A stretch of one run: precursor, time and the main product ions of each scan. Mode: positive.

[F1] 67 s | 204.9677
{"masses": [130.064,132.080,140.050,141.058,142.066,143.072,144.079,145.084,146.060,147.063,158.083,159.095,170.063], "heights": [5.32,4.20,7.48,4.00,31.45,100.00,46.29,7.92,39.50,4.36,3.40,19.97,22.64]}

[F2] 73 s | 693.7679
{"masses": [416.152,662.749,663.248,663.743,671.755,672.251,672.750,678.759,679.262,684.760,685.257,685.756,686.255,693.765], "heights": [3.16,3.47,4.83,3.56,6.30,5.96,3.03,5.74,4.61,9.83,11.05,7.77,3.74,100.00]}

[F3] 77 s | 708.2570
{"masses": [269.078,342.107,655.243,677.252,677.754,678.257,686.259,686.761,687.263,698.249,699.251,699.750,700.250,708.256], "heights": [11.40,13.13,13.20,73.34,55.37,26.56,52.73,42.82,16.05,11.49,100.00,69.19,39.75,32.93]}

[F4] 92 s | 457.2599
{"masses": [140.076,213.089,227.101,229.154,231.091,245.115,246.118,247.125,284.152,292.085,312.198,344.182,358.195,457.254], "heights": [3.44,3.76,2.94,18.35,3.41,100.00,16.08,4.29,3.12,3.05,4.15,10.58,4.36,4.22]}

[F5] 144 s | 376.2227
{"masses": [229.157,257.109,263.139,264.141,265.151,376.222], "heights": [14.32,5.45,100.00,24.33,4.30,4.98]}

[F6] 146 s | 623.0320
{"masses": [269.940,289.945,331.955,351.963,393.971,413.976,415.974,455.989,475.992,477.989,540.006,541.008,558.017,623.030], "heights": [13.84,14.15,26.35,21.70,36.22,22.56,14.07,29.94,30.18,34.00,94.54,11.74,28.09,100.00]}

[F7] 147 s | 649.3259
{"masses": [156.077,199.108,213.090,227.102,255.147,270.108,312.154,533.754,542.260,542.760,543.260,543.766,592.781,593.282], "heights": [8.80,9.36,9.33,10.43,6.74,6.87,7.54,7.60,100.00,72.61,18.37,7.51,13.88,6.94]}

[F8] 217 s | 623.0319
{"masses": [289.944,290.931,329.959,331.957,351.963,393.970,413.977,415.977,455.990,475.994,477.990,540.007,558.016,623.032], "heights": [16.03,13.59,14.85,22.36,16.87,40.71,20.20,18.37,27.28,33.04,40.01,91.12,29.13,100.00]}

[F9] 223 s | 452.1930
{"masses": [175.063,176.067,276.162,277.165,290.174], "heights": [9.75,4.22,100.00,15.60,13.27]}

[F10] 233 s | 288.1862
{"masses": [158.060,159.069,160.075,172.077,173.081,184.077,185.083,186.090,198.092,199.097,270.187,271.190,272.193,286.181], "heights": [4.70,66.99,10.99,26.10,4.80,20.32,8.23,4.97,17.27,5.90,100.00,19.23,2.64,4.47]}

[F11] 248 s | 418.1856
{"masses": [146.060,158.064,162.053,174.056,175.063,191.058,228.131,246.152,274.144,275.154,276.161,277.163,289.009,418.185], "heights": [5.81,6.59,5.85,10.29,28.25,9.89,6.00,15.99,42.14,11.55,100.00,18.77,8.44,29.03]}

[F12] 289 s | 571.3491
{"masses": [198.092,270.188,271.190,284.202,286.181,287.185,288.195,300.197,301.202,312.193], "heights": [3.16,14.37,2.84,4.46,100.00,19.15,13.56,8.84,3.02,2.29]}

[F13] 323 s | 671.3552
{"masses": [211.131,315.107,316.114,333.117,357.191,381.262,382.264,503.246,504.248,527.320,528.323,543.285], "heights": [16.94,73.54,10.34,14.25,19.81,100.00,21.11,33.81,8.14,51.51,7.77,6.42]}

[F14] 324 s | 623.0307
{"masses": [269.940,289.944,290.928,291.940,331.955,351.961,393.972,413.976,455.989,475.995,477.988,540.005,558.016,623.030], "heights": [14.40,18.34,13.73,13.04,24.88,19.51,35.58,19.68,23.95,29.54,26.58,83.55,29.20,100.00]}

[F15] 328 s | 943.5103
{"masses": [153.128,154.133,171.139,239.093,240.098,257.102,275.112,288.198,289.202,293.124,294.128,341.268,359.279,673.374], "heights": [54.49,11.58,36.35,77.59,18.32,29.91,29.61,53.81,36.18,100.00,14.21,25.73,61.47,17.58]}

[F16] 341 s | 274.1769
{"masses": [146.061,147.068,159.066,172.076,175.065,176.073,186.056,187.060,188.071,200.075,202.085,228.105,272.170,274.181], "heights": [7.09,7.76,3.80,2.86,57.76,7.45,18.10,2.95,12.10,2.86,8.50,2.41,15.25,100.00]}

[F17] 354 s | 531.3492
{"masses": [211.131,212.136,357.189,358.191,359.197,381.262,382.264,383.264,403.297,515.354,527.320,528.322,529.325], "heights": [12.22,4.28,20.10,14.79,4.64,20.91,20.10,4.44,3.96,2.31,52.10,100.00,33.45]}

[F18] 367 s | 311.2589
{"masses": [146.060,147.065,174.055,175.063,176.069,184.076,186.056,188.072,189.078,199.064,200.070,202.088,214.084,226.087], "heights": [48.41,8.84,17.40,100.00,7.04,6.85,24.54,60.84,19.29,6.48,11.07,7.71,6.20,7.61]}

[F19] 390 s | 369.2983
{"masses": [159.069,172.076,173.081,175.060,186.093,188.076,272.165,352.263,367.251], "heights": [100.00,96.29,17.91,33.18,51.51,18.55,21.62,52.83,29.03]}

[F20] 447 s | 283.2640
{"masses": [146.060,147.068,174.056,175.064,186.057,188.071,200.071,202.087,214.088], "heights": [7.37,2.32,3.45,20.52,100.00,8.26,13.89,6.65,2.12]}

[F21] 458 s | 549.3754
{"masses": [237.147,288.196,307.186,325.197,335.220,336.223,361.240,379.245,380.252,381.255,407.276,408.277,423.237,549.375], "heights": [2.83,1.23,1.00,1.20,13.40,2.79,0.91,27.32,5.21,1.18,7.45,1.97,0.80,100.00]}

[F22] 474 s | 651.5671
{"masses": [351.300,352.288,359.306,369.310,371.324,377.316,378.307,395.325,396.324,397.335,413.337,509.452,649.549,651.565], "heights": [34.23,18.62,11.51,24.50,10.36,44.17,28.49,54.00,12.65,10.17,12.65,11.62,21.73,100.00]}

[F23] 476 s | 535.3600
{"masses": [211.133,321.203,349.235,350.240,353.230,354.228,377.267,381.259,382.268,495.294], "heights": [3.06,3.57,100.00,10.58,36.21,4.08,15.62,29.64,7.57,3.60]}

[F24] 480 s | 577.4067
{"masses": [211.133,237.145,335.216,363.251,364.259,379.244,381.263,389.269,407.276,408.280,435.304,574.402,577.403], "heights": [2.01,2.37,2.39,5.90,1.60,1.07,1.20,2.82,24.33,5.59,3.33,2.20,100.00]}

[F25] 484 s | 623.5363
{"masses": [286.180,288.195,289.943,331.955,351.303,369.309,393.972,455.984,475.991,477.986,540.004,558.016,622.027,623.536], "heights": [8.48,4.92,2.78,3.53,2.76,3.26,4.80,4.31,4.69,4.59,10.21,5.09,100.00,4.68]}

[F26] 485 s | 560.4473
{"masses": [237.148,286.181,349.237,350.238,375.251,377.265,379.247,380.245,403.282,407.278,408.280], "heights": [6.71,3.92,100.00,8.31,19.67,2.43,31.86,3.24,7.71,41.82,2.51]}

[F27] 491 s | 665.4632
{"masses": [286.178,353.227,378.306,381.269,395.327,409.343,477.312,495.322,523.359,523.471,524.478,622.036,663.556,665.464], "heights": [7.50,9.53,9.66,14.49,16.78,12.52,16.15,15.70,8.58,24.99,8.77,8.07,18.43,100.00]}

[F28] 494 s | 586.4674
{"masses": [153.129,286.185,375.250,433.290], "heights": [44.58,18.59,100.00,60.55]}

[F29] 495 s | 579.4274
{"masses": [211.133,353.228,363.250,364.254,381.261,382.264,389.270,391.280,409.292,410.292,421.289,437.320,577.404,579.421], "heights": [1.30,2.60,6.11,1.48,7.21,1.83,2.62,7.17,23.40,7.15,1.68,5.10,28.81,100.00]}

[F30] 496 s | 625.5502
{"masses": [259.126,286.180,349.282,351.300,352.294,365.315,367.297,369.311,540.005,622.025,622.434,623.031,623.529,625.547], "heights": [7.72,11.71,7.54,16.54,10.53,7.76,7.63,21.14,16.49,100.00,16.76,40.53,26.15,22.63]}

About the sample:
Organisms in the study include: Streptomyces cattleya RLe1, Streptomyces mobaraensis RLe3, Streptomyces albospinus RLe7, Streptomyces sp. RLe9
Instrument: micrOTOF-Q II
Preparation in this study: Cultures extracted with MeOH/ACN; LC-MS/MS on micrOTOF-Q II.
Extract: MeOH/ACN
Material: culture extract
Treatment: co-culture with Pseudomonas aeruginosa PAO1
Title: Endophytic actinobacteria L ericoides interacting with Pathogens Bs3610 and PAO1
Repository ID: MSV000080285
